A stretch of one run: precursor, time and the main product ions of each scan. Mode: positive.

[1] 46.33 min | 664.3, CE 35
(252.1,6);
(347.3,8);
(365.3,5);
(437.3,5);
(438.3,3);
(478.2,6);
(516.2,3);
(533.3,5);
(534.3,4);
(535.3,6);
(550.3,6);
(551.4,28);
(579.4,5);
(618.3,7);
(619.3,18);
(620.3,3);
(628.4,6);
(629.3,17);
(636.4,49);
(645.7,21);
(646.4,69);
(647.4,100)

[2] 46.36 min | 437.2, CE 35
(156.0,9);
(206.1,4);
(221.1,12);
(249.1,59);
(251.2,9);
(263.1,4);
(264.1,4);
(266.5,3);
(267.1,48);
(290.2,7);
(324.1,26);
(336.1,4);
(342.8,3);
(352.3,8);
(391.2,10);
(392.2,6);
(393.1,5);
(401.1,5);
(409.2,100);
(418.6,19);
(419.2,91);
(420.1,8)

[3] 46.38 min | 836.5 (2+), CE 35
(601.4,27);
(627.4,62);
(628.5,17);
(639.5,19);
(658.2,31);
(714.5,31);
(722.4,15);
(740.5,62);
(758.4,40);
(809.4,16);
(817.5,25);
(818.2,51);
(819.3,33);
(827.8,34);
(896.6,16);
(914.7,17);
(932.5,100);
(933.5,30);
(1045.6,96);
(1046.7,31);
(1201.7,41);
(1202.8,20)

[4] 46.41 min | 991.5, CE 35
(551.3,11);
(664.4,12);
(761.4,9);
(763.4,9);
(764.4,10);
(777.5,7);
(805.5,10);
(860.5,19);
(861.6,11);
(876.5,9);
(877.8,23);
(878.6,80);
(892.5,20);
(945.7,7);
(946.6,23);
(955.8,7);
(956.5,16);
(962.6,12);
(963.5,64);
(972.6,29);
(973.5,100);
(974.7,89)

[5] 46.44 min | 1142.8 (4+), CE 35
(758.5,20);
(836.7,36);
(845.6,20);
(932.6,44);
(951.3,33);
(958.9,44);
(998.8,22);
(1045.7,40);
(1084.9,22);
(1126.9,29);
(1129.9,22);
(1201.1,31);
(1201.8,56);
(1212.9,22);
(1213.6,19);
(1251.3,25);
(1259.1,27);
(1337.8,26);
(1429.1,32);
(1437.6,100);
(1438.5,56);
(1694.8,18)

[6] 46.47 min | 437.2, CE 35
(156.1,7);
(178.1,4);
(206.2,4);
(221.1,12);
(249.1,62);
(251.2,10);
(263.2,4);
(264.1,5);
(267.1,60);
(290.1,7);
(306.1,6);
(323.6,6);
(324.3,20);
(351.5,3);
(352.2,7);
(391.2,7);
(392.3,8);
(401.0,7);
(409.2,100);
(418.4,11);
(419.2,81);
(420.1,7)

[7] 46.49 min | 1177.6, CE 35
(664.4,10);
(836.7,11);
(850.3,15);
(860.5,29);
(861.5,11);
(878.3,45);
(935.8,11);
(963.5,15);
(973.6,14);
(991.6,21);
(1046.5,22);
(1048.6,16);
(1064.5,64);
(1078.5,25);
(1102.5,29);
(1132.7,21);
(1133.8,12);
(1142.5,18);
(1149.7,59);
(1158.9,34);
(1159.7,100);
(1160.6,83)

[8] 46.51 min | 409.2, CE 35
(178.1,100);
(206.0,43);
(221.1,15);
(235.2,13);
(239.1,8);
(263.2,52);
(296.1,8);
(314.9,5);
(327.2,3);
(346.9,3);
(351.0,3);
(364.4,6);
(365.2,11);
(366.3,4);
(373.1,5);
(380.2,4);
(381.1,6);
(389.0,6);
(390.2,8);
(391.1,78);
(392.2,83);
(408.9,6)

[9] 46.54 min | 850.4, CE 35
(526.3,9);
(551.3,14);
(605.3,28);
(619.3,6);
(639.4,14);
(647.3,12);
(663.8,7);
(664.5,43);
(690.4,8);
(718.5,56);
(722.4,11);
(740.5,10);
(761.2,8);
(762.3,8);
(765.3,6);
(779.4,100);
(813.9,7);
(814.9,8);
(817.6,8);
(831.9,32);
(832.7,39);
(833.6,75)

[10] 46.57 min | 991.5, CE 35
(551.4,11);
(664.3,14);
(692.4,10);
(761.4,10);
(764.4,9);
(777.6,11);
(805.6,12);
(859.9,9);
(860.6,14);
(861.5,8);
(862.5,9);
(876.5,14);
(877.7,18);
(878.4,89);
(892.5,25);
(946.6,28);
(956.5,19);
(962.9,18);
(963.7,63);
(972.6,33);
(973.6,96);
(974.6,100)

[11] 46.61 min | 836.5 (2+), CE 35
(601.6,30);
(627.5,65);
(639.4,14);
(658.1,32);
(714.8,34);
(722.1,16);
(740.5,50);
(741.6,18);
(758.5,48);
(799.9,12);
(809.6,12);
(817.8,31);
(818.9,46);
(827.5,26);
(896.6,15);
(914.6,15);
(932.5,100);
(933.6,23);
(1045.6,90);
(1046.6,36);
(1201.8,50);
(1202.8,15)

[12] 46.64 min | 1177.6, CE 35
(551.2,9);
(779.4,10);
(832.4,9);
(836.6,11);
(860.3,18);
(878.4,44);
(935.4,15);
(963.5,9);
(973.3,12);
(991.6,19);
(1046.6,13);
(1048.5,13);
(1064.6,49);
(1078.6,20);
(1102.3,16);
(1102.9,13);
(1132.6,13);
(1142.6,13);
(1149.6,43);
(1158.8,18);
(1159.6,99);
(1160.7,100)

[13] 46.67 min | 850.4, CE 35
(491.2,8);
(551.4,14);
(605.3,34);
(636.3,7);
(639.4,13);
(646.3,8);
(647.4,11);
(664.4,46);
(690.3,6);
(718.4,45);
(722.4,12);
(740.4,11);
(741.6,7);
(761.5,7);
(762.6,11);
(779.4,100);
(814.5,8);
(815.6,8);
(817.9,16);
(831.4,19);
(832.3,50);
(833.5,96)

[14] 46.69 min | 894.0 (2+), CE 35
(473.1,16);
(601.3,25);
(658.0,17);
(714.6,20);
(742.5,75);
(743.6,16);
(758.4,40);
(780.3,32);
(836.8,95);
(845.5,32);
(855.6,45);
(875.5,53);
(876.5,46);
(932.5,100);
(933.7,21);
(942.6,17);
(1011.7,20);
(1045.6,100);
(1046.7,23);
(1201.8,56);
(1202.8,20);
(1314.8,19)

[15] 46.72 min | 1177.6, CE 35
(761.4,11);
(779.5,10);
(832.2,9);
(850.5,9);
(860.5,17);
(878.4,34);
(935.5,10);
(946.9,9);
(963.5,12);
(973.5,9);
(991.5,15);
(1046.8,12);
(1064.4,47);
(1078.4,26);
(1102.7,16);
(1132.7,16);
(1141.5,14);
(1142.6,10);
(1149.6,46);
(1158.5,12);
(1159.5,100);
(1160.5,84)

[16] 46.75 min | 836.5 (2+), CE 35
(601.6,31);
(627.4,59);
(628.5,17);
(658.2,31);
(714.4,25);
(715.1,19);
(740.5,52);
(741.5,19);
(758.5,46);
(759.7,16);
(818.8,43);
(819.6,23);
(827.5,31);
(828.4,19);
(896.5,18);
(914.5,14);
(932.6,92);
(933.6,38);
(1045.6,100);
(1046.6,39);
(1201.7,32);
(1202.7,25)

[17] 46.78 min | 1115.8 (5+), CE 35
(845.7,17);
(932.5,31);
(951.4,22);
(964.2,21);
(1045.6,29);
(1056.3,25);
(1094.0,16);
(1095.0,18);
(1098.9,44);
(1099.7,69);
(1100.5,19);
(1103.3,100);
(1175.4,26);
(1200.1,22);
(1201.0,18);
(1201.9,20);
(1212.9,19);
(1224.8,23);
(1228.8,34);
(1257.0,28);
(1285.7,20);
(1343.6,25)

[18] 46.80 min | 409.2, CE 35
(178.1,100);
(205.5,5);
(206.1,34);
(221.1,14);
(235.0,8);
(239.1,6);
(263.0,52);
(296.1,7);
(351.1,4);
(363.1,5);
(364.2,5);
(365.3,14);
(373.1,5);
(374.1,3);
(380.1,3);
(381.3,11);
(388.9,5);
(390.5,16);
(391.1,77);
(392.2,98);
(399.6,3);
(408.9,11)

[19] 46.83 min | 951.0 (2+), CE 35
(601.4,11);
(658.2,16);
(714.7,18);
(758.4,36);
(780.3,21);
(827.8,16);
(836.6,100);
(837.2,79);
(845.5,33);
(856.5,54);
(857.5,18);
(915.5,12);
(932.6,77);
(933.5,37);
(934.3,17);
(969.6,16);
(1045.6,71);
(1046.6,27);
(1056.6,17);
(1201.7,58);
(1202.9,27);
(1314.8,21)

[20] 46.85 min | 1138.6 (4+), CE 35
(932.4,41);
(953.3,33);
(1045.7,36);
(1046.6,23);
(1063.6,26);
(1094.7,27);
(1118.4,32);
(1120.8,100);
(1122.0,37);
(1122.9,27);
(1123.9,59);
(1201.5,45);
(1202.5,31);
(1207.1,23);
(1258.1,23);
(1326.6,26);
(1343.6,28);
(1429.1,29);
(1431.6,30);
(1437.5,62);
(1438.5,77);
(1440.4,30)

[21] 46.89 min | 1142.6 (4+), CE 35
(758.4,21);
(836.7,29);
(932.6,36);
(951.7,21);
(958.8,25);
(959.4,24);
(1045.7,35);
(1046.7,25);
(1125.4,20);
(1127.0,27);
(1130.2,22);
(1201.5,54);
(1202.6,35);
(1213.6,21);
(1251.0,28);
(1251.7,23);
(1258.7,26);
(1259.7,26);
(1429.1,23);
(1437.6,100);
(1438.5,64);
(1695.0,22)

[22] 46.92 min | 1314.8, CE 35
(539.2,8);
(557.5,7);
(758.5,11);
(808.5,8);
(826.6,10);
(921.6,9);
(939.7,22);
(1053.6,16);
(1122.8,8);
(1140.5,19);
(1157.7,7);
(1158.7,13);
(1237.1,7);
(1254.2,12);
(1254.9,37);
(1270.8,27);
(1278.8,11);
(1279.8,11);
(1284.7,35);
(1296.0,14);
(1296.9,100);
(1297.9,23)

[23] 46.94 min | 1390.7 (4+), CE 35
(932.7,33);
(951.3,51);
(1120.6,30);
(1201.7,100);
(1202.8,28);
(1315.8,51);
(1344.0,34);
(1372.2,30);
(1372.9,43);
(1437.3,43);
(1438.0,53);
(1475.2,32);
(1480.3,37);
(1481.1,43);
(1505.9,37);
(1543.3,35);
(1555.4,37);
(1556.2,28);
(1561.2,82);
(1594.7,49);
(1632.8,79);
(1672.9,28)

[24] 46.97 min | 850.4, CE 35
(491.2,9);
(534.3,7);
(551.3,15);
(605.3,34);
(639.4,15);
(647.4,15);
(664.4,59);
(690.3,11);
(718.4,50);
(722.5,10);
(723.6,7);
(740.6,14);
(761.3,8);
(762.3,14);
(779.4,100);
(815.4,9);
(817.5,7);
(818.2,14);
(829.8,7);
(831.8,32);
(832.7,36);
(833.6,84)

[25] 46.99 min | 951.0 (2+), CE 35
(601.4,10);
(658.0,11);
(758.6,24);
(780.3,14);
(827.3,9);
(836.7,100);
(845.5,28);
(856.5,48);
(857.6,8);
(914.7,20);
(932.6,67);
(933.6,27);
(934.3,9);
(969.6,10);
(1045.6,60);
(1046.7,16);
(1056.7,11);
(1125.7,11);
(1201.8,45);
(1202.8,12);
(1314.8,14);
(1427.7,8)

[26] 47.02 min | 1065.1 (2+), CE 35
(758.6,18);
(836.7,100);
(838.3,14);
(845.6,20);
(932.6,63);
(942.9,22);
(951.4,94);
(1032.0,14);
(1032.8,19);
(1043.0,14);
(1045.6,64);
(1046.7,62);
(1047.6,31);
(1084.6,14);
(1197.7,27);
(1198.7,11);
(1201.7,48);
(1202.7,28);
(1284.8,11);
(1314.9,31);
(1353.5,14);
(1559.0,14)

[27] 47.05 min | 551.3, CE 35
(249.1,4);
(252.2,20);
(267.1,3);
(306.2,3);
(346.6,3);
(347.3,7);
(363.2,7);
(365.2,4);
(381.3,4);
(409.3,4);
(437.4,7);
(438.3,11);
(466.3,3);
(480.3,3);
(506.4,12);
(507.4,3);
(515.5,4);
(516.3,13);
(523.2,26);
(532.5,8);
(533.3,46);
(534.3,100)

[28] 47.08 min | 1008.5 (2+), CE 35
(601.3,11);
(658.1,9);
(758.4,26);
(780.3,15);
(836.7,82);
(845.5,28);
(932.5,69);
(933.6,10);
(942.3,14);
(951.3,100);
(971.5,51);
(976.2,10);
(989.8,14);
(990.8,30);
(991.8,27);
(1045.7,66);
(1046.8,14);
(1084.5,28);
(1171.6,14);
(1201.7,62);
(1202.8,11);
(1314.8,20)

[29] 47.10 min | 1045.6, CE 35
(391.3,3);
(408.0,3);
(521.3,8);
(634.3,4);
(698.4,4);
(723.4,3);
(741.4,9);
(758.5,15);
(827.5,4);
(828.5,5);
(845.6,7);
(914.4,3);
(931.7,5);
(975.2,4);
(983.4,7);
(997.7,9);
(1001.6,24);
(1009.6,9);
(1010.6,8);
(1015.6,37);
(1027.5,100);
(1028.6,38)

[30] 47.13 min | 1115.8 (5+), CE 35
(836.8,19);
(844.8,17);
(932.5,33);
(951.2,23);
(964.2,18);
(1045.6,25);
(1056.3,29);
(1093.9,21);
(1099.2,100);
(1100.0,36);
(1103.3,71);
(1171.4,36);
(1175.2,20);
(1200.4,21);
(1201.6,25);
(1224.2,18);
(1225.1,21);
(1228.9,34);
(1257.4,25);
(1334.9,17);
(1343.5,25);
(1446.4,17)

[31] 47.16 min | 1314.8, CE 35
(539.4,7);
(758.5,12);
(808.5,7);
(826.6,10);
(827.5,8);
(921.6,13);
(939.5,14);
(1053.5,17);
(1122.6,7);
(1140.7,9);
(1157.7,8);
(1158.8,12);
(1236.7,8);
(1237.8,9);
(1254.8,31);
(1270.8,36);
(1278.7,13);
(1279.7,16);
(1284.8,34);
(1296.1,13);
(1296.8,100);
(1297.8,24)

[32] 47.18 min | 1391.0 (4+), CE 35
(932.5,38);
(951.1,32);
(1045.6,29);
(1121.6,31);
(1201.9,59);
(1202.7,34);
(1315.8,72);
(1332.5,30);
(1343.5,61);
(1372.8,39);
(1429.0,31);
(1438.0,63);
(1480.4,53);
(1481.1,78);
(1505.7,39);
(1524.1,35);
(1555.9,31);
(1561.3,100);
(1588.9,30);
(1594.5,89);
(1613.1,33);
(1633.1,100)

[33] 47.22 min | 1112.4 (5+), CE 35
(837.0,19);
(932.6,27);
(958.8,32);
(959.6,28);
(1045.7,19);
(1046.6,16);
(1053.3,50);
(1171.7,33);
(1196.0,22);
(1196.7,32);
(1201.8,26);
(1220.6,25);
(1225.1,100);
(1251.3,19);
(1253.5,36);
(1277.3,15);
(1281.9,36);
(1334.9,19);
(1343.3,16);
(1344.2,33);
(1437.6,36);
(1438.4,17)

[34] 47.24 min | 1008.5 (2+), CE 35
(601.6,24);
(758.4,43);
(836.5,95);
(837.2,80);
(845.5,44);
(932.5,93);
(933.6,40);
(942.8,34);
(951.1,100);
(951.8,87);
(971.6,69);
(972.5,30);
(990.9,42);
(991.9,34);
(1045.6,91);
(1046.7,44);
(1084.6,57);
(1171.6,22);
(1201.7,95);
(1202.8,43);
(1314.8,37);
(1427.8,18)

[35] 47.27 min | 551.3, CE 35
(249.1,4);
(252.1,19);
(324.2,4);
(347.2,8);
(363.1,6);
(365.2,3);
(381.2,3);
(409.2,3);
(414.3,2);
(419.3,3);
(437.2,10);
(438.2,10);
(466.2,3);
(480.3,3);
(505.3,3);
(506.4,12);
(515.5,5);
(516.2,11);
(522.5,3);
(523.3,26);
(533.2,48);
(534.3,100)

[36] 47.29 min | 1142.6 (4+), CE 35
(758.4,24);
(836.7,37);
(845.5,22);
(932.6,30);
(953.3,23);
(958.8,22);
(1045.6,33);
(1110.7,29);
(1124.9,18);
(1127.0,38);
(1130.0,22);
(1201.5,54);
(1202.6,20);
(1212.8,29);
(1258.4,19);
(1259.3,27);
(1332.4,24);
(1338.0,24);
(1429.4,30);
(1437.2,48);
(1438.1,100);
(1557.6,19)

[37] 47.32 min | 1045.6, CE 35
(521.3,7);
(590.4,3);
(634.3,4);
(652.0,3);
(741.5,7);
(758.5,18);
(827.5,5);
(845.5,8);
(931.6,4);
(932.6,4);
(983.6,5);
(992.2,4);
(997.6,8);
(998.7,4);
(1000.9,7);
(1001.7,24);
(1009.6,9);
(1010.6,9);
(1015.6,38);
(1027.0,16);
(1027.7,100);
(1028.6,47)

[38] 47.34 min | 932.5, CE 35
(521.2,8);
(680.5,6);
(698.5,8);
(741.6,19);
(758.6,20);
(817.9,7);
(827.4,7);
(845.5,7);
(867.5,6);
(879.4,6);
(884.6,21);
(885.5,8);
(887.9,9);
(888.6,23);
(895.9,7);
(896.7,14);
(897.5,9);
(902.5,45);
(913.4,11);
(914.0,17);
(914.6,100);
(915.6,40)

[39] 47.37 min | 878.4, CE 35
(480.3,5);
(551.4,11);
(650.4,9);
(651.4,6);
(664.5,11);
(692.5,9);
(747.4,7);
(748.3,6);
(761.4,15);
(762.4,5);
(763.4,9);
(764.9,14);
(765.5,48);
(779.4,12);
(832.6,8);
(833.5,15);
(842.3,6);
(843.4,18);
(850.4,66);
(859.6,18);
(860.5,84);
(861.4,100)

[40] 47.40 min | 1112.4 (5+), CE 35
(932.6,28);
(951.4,30);
(953.6,20);
(959.2,71);
(1045.7,29);
(1053.5,49);
(1143.2,20);
(1171.2,25);
(1171.9,43);
(1196.5,67);
(1201.6,45);
(1220.7,33);
(1225.1,100);
(1253.1,34);
(1253.8,19);
(1259.1,22);
(1282.0,47);
(1334.6,24);
(1343.6,38);
(1344.5,20);
(1437.7,42);
(1438.6,28)

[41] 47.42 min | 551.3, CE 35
(249.1,3);
(252.2,21);
(306.1,3);
(324.3,3);
(347.2,10);
(363.1,7);
(365.3,3);
(381.3,5);
(409.2,4);
(419.2,4);
(437.2,11);
(438.3,12);
(466.2,3);
(505.0,4);
(506.3,13);
(515.1,5);
(516.3,13);
(522.7,4);
(523.3,29);
(532.5,9);
(533.2,45);
(534.3,100)

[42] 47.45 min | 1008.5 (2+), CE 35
(658.2,21);
(758.5,42);
(836.6,88);
(837.3,83);
(845.5,37);
(932.5,95);
(933.5,28);
(942.5,25);
(943.3,19);
(951.1,100);
(951.8,91);
(971.5,72);
(972.6,31);
(990.6,36);
(991.5,33);
(1045.6,95);
(1046.6,35);
(1084.6,40);
(1201.7,91);
(1202.7,40);
(1314.8,29);
(1427.8,19)

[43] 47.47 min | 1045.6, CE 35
(521.3,6);
(634.3,4);
(652.4,3);
(698.4,7);
(741.5,8);
(758.5,20);
(827.4,4);
(828.5,4);
(845.6,9);
(931.3,4);
(932.6,4);
(983.5,8);
(997.6,7);
(1001.7,23);
(1009.7,13);
(1010.6,8);
(1011.5,5);
(1015.6,34);
(1016.6,4);
(1027.0,24);
(1027.6,100);
(1028.6,37)

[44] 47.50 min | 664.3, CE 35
(252.1,4);
(347.2,7);
(365.3,5);
(437.2,5);
(438.1,4);
(478.4,4);
(516.4,3);
(517.4,3);
(534.3,4);
(535.4,6);
(550.2,3);
(551.3,24);
(579.2,4);
(618.2,6);
(619.4,20);
(628.1,6);
(629.3,16);
(636.4,38);
(644.1,3);
(645.8,22);
(646.4,58);
(647.4,100)

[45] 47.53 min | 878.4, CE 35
(551.2,13);
(579.4,7);
(650.4,8);
(664.5,10);
(666.3,6);
(692.6,8);
(747.3,6);
(749.4,6);
(761.4,15);
(763.6,9);
(764.9,13);
(765.5,49);
(779.3,12);
(832.7,8);
(833.5,15);
(842.6,8);
(843.5,16);
(849.9,14);
(850.5,56);
(859.7,16);
(860.5,85);
(861.5,100)

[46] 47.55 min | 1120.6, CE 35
(551.3,10);
(662.2,9);
(664.5,9);
(793.4,15);
(860.5,13);
(878.6,27);
(890.5,11);
(893.5,10);
(973.4,14);
(989.4,21);
(991.5,25);
(1005.5,10);
(1007.1,33);
(1007.8,58);
(1021.5,22);
(1075.7,20);
(1084.5,15);
(1085.5,21);
(1092.5,59);
(1101.9,20);
(1102.6,100);
(1103.6,91)

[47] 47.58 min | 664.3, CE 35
(252.2,6);
(347.2,10);
(365.3,6);
(437.2,5);
(438.2,4);
(478.3,9);
(516.3,5);
(517.4,4);
(533.3,5);
(534.2,5);
(535.3,6);
(550.3,8);
(551.3,30);
(611.3,4);
(618.3,5);
(619.4,25);
(628.3,7);
(629.4,19);
(636.3,59);
(645.8,32);
(646.5,94);
(647.4,100)

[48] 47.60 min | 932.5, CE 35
(391.2,7);
(408.1,6);
(521.3,9);
(539.2,5);
(698.5,10);
(741.3,24);
(758.5,23);
(817.7,10);
(827.6,5);
(845.6,6);
(870.5,12);
(884.6,14);
(885.6,8);
(888.5,36);
(896.5,11);
(897.4,14);
(898.4,10);
(902.5,61);
(910.5,5);
(913.9,41);
(914.6,100);
(915.7,50)

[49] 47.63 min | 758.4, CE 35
(359.3,7);
(434.1,9);
(479.4,10);
(480.3,12);
(497.2,8);
(548.4,8);
(549.4,7);
(566.3,11);
(567.3,11);
(584.4,7);
(644.2,8);
(680.5,10);
(696.6,10);
(698.6,25);
(712.1,11);
(714.3,38);
(722.2,16);
(722.9,8);
(723.5,13);
(739.7,42);
(740.5,100);
(741.5,96)

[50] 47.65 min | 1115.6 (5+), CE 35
(836.8,33);
(845.5,32);
(932.5,46);
(942.8,24);
(951.3,37);
(959.2,31);
(964.2,37);
(1045.6,43);
(1056.3,29);
(1095.0,30);
(1099.3,52);
(1100.0,100);
(1103.1,96);
(1103.8,37);
(1175.5,31);
(1201.6,39);
(1202.7,26);
(1224.8,39);
(1228.8,59);
(1256.7,25);
(1285.8,32);
(1445.4,26)

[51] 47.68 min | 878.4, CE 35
(480.2,7);
(551.2,13);
(579.2,9);
(650.4,9);
(664.5,12);
(666.2,8);
(692.3,11);
(747.4,8);
(748.5,7);
(749.4,6);
(761.4,19);
(763.5,11);
(765.3,70);
(779.4,16);
(832.5,7);
(833.4,23);
(842.4,7);
(843.4,20);
(850.4,81);
(860.0,42);
(860.8,100);
(861.5,91)

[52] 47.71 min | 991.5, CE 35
(551.3,10);
(664.5,9);
(761.5,9);
(763.5,8);
(764.5,8);
(777.5,12);
(805.5,11);
(860.3,25);
(861.4,11);
(862.5,12);
(876.5,12);
(878.0,41);
(878.6,70);
(892.4,19);
(946.5,22);
(955.8,9);
(956.5,14);
(962.9,15);
(963.6,56);
(972.7,35);
(973.6,90);
(974.6,100)

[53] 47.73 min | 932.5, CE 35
(408.1,8);
(497.3,7);
(521.4,7);
(573.5,7);
(681.4,6);
(698.6,8);
(741.4,19);
(758.5,19);
(818.4,7);
(870.4,9);
(872.6,7);
(884.6,15);
(885.8,7);
(887.9,7);
(888.7,29);
(895.5,7);
(896.4,15);
(897.3,14);
(902.5,48);
(913.9,34);
(914.6,100);
(915.5,46)

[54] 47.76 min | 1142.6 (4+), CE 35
(758.6,19);
(836.8,24);
(845.5,21);
(932.5,38);
(951.1,24);
(953.3,26);
(958.7,34);
(959.4,31);
(1045.6,39);
(1110.8,21);
(1127.6,20);
(1201.6,52);
(1202.3,22);
(1213.5,24);
(1251.5,30);
(1258.9,23);
(1289.0,21);
(1338.0,23);
(1429.0,25);
(1437.6,100);
(1438.6,84);
(1694.8,21)

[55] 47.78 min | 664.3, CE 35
(252.1,6);
(347.1,6);
(365.2,7);
(437.2,3);
(438.2,4);
(478.2,6);
(527.3,3);
(533.4,5);
(534.2,5);
(535.4,4);
(537.4,3);
(550.4,8);
(551.4,22);
(562.0,4);
(619.4,14);
(620.3,4);
(628.4,6);
(629.4,15);
(636.3,51);
(645.6,14);
(646.4,64);
(647.4,100)

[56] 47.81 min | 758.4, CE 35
(269.9,9);
(359.2,17);
(480.2,14);
(497.3,12);
(566.3,10);
(567.4,16);
(584.3,10);
(601.4,12);
(661.2,10);
(673.6,11);
(680.7,9);
(696.5,13);
(698.5,28);
(712.2,9);
(713.6,11);
(714.5,47);
(722.4,15);
(723.5,21);
(724.5,8);
(739.9,48);
(740.6,96);
(741.6,100)

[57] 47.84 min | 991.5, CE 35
(551.4,9);
(664.4,15);
(761.4,12);
(763.4,10);
(764.4,9);
(777.5,11);
(779.5,10);
(805.6,10);
(860.5,19);
(861.5,9);
(862.7,11);
(876.6,11);
(877.9,32);
(878.6,77);
(892.6,23);
(946.5,22);
(956.5,20);
(962.9,22);
(963.6,64);
(972.7,41);
(973.6,94);
(974.5,100)

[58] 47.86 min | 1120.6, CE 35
(551.3,8);
(664.4,9);
(765.4,8);
(779.5,8);
(860.6,8);
(878.4,21);
(892.4,8);
(973.6,12);
(983.6,10);
(989.3,17);
(991.5,21);
(1005.7,8);
(1006.9,17);
(1007.6,61);
(1021.6,23);
(1075.5,21);
(1084.4,12);
(1085.6,13);
(1092.6,51);
(1101.9,23);
(1102.7,100);
(1103.7,85)

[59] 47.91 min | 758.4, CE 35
(270.1,7);
(359.3,9);
(480.3,11);
(497.3,8);
(566.3,12);
(584.4,9);
(590.3,9);
(601.6,8);
(644.5,8);
(661.3,7);
(673.6,8);
(680.5,9);
(698.5,22);
(714.4,38);
(721.8,14);
(722.5,13);
(723.5,15);
(724.5,9);
(737.7,9);
(739.8,43);
(740.5,93);
(741.4,100)

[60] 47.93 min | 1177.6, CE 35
(664.5,11);
(761.3,11);
(765.5,13);
(779.5,9);
(850.4,12);
(860.4,17);
(878.4,39);
(935.4,11);
(991.5,19);
(1046.4,15);
(1064.7,49);
(1078.6,22);
(1102.4,17);
(1131.4,10);
(1132.5,19);
(1133.5,14);
(1142.4,26);
(1149.2,21);
(1149.8,40);
(1158.8,28);
(1159.6,91);
(1160.6,100)

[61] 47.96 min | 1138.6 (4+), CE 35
(758.6,20);
(932.5,33);
(951.9,20);
(953.0,20);
(959.0,31);
(1025.5,30);
(1045.6,24);
(1063.4,27);
(1094.5,19);
(1120.6,100);
(1121.6,21);
(1123.6,31);
(1124.4,45);
(1201.6,44);
(1202.7,32);
(1259.1,21);
(1428.6,26);
(1429.5,27);
(1431.5,20);
(1437.6,67);
(1438.6,47);
(1439.7,23)

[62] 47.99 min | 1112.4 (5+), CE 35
(758.5,14);
(932.5,22);
(951.5,21);
(958.6,16);
(959.3,32);
(1045.7,23);
(1053.4,42);
(1171.6,38);
(1192.4,15);
(1196.1,33);
(1196.8,24);
(1201.2,16);
(1201.8,25);
(1220.5,25);
(1225.1,100);
(1253.3,42);
(1258.9,17);
(1281.6,38);
(1282.3,18);
(1344.0,31);
(1437.7,40);
(1438.6,22)

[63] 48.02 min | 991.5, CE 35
(551.3,9);
(664.4,10);
(761.5,9);
(763.5,10);
(764.4,9);
(777.3,14);
(805.5,11);
(860.6,18);
(861.5,8);
(862.5,9);
(876.6,13);
(877.7,20);
(878.5,86);
(892.6,18);
(945.7,9);
(946.6,22);
(956.4,16);
(963.0,26);
(963.6,48);
(972.7,33);
(973.6,95);
(974.5,100)

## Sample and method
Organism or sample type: Homo sapiens
Instrument: Thermo LTQ XL
Method: gel loaded with 175ug_Peptide
Material: sweat
Treatment: exercise on treadmill
Fraction: gel slice 5
This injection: chromatography: Reversed phase; Easy-Spray PepMap 50µm x 150µm, 100Å, 2µm
Dataset: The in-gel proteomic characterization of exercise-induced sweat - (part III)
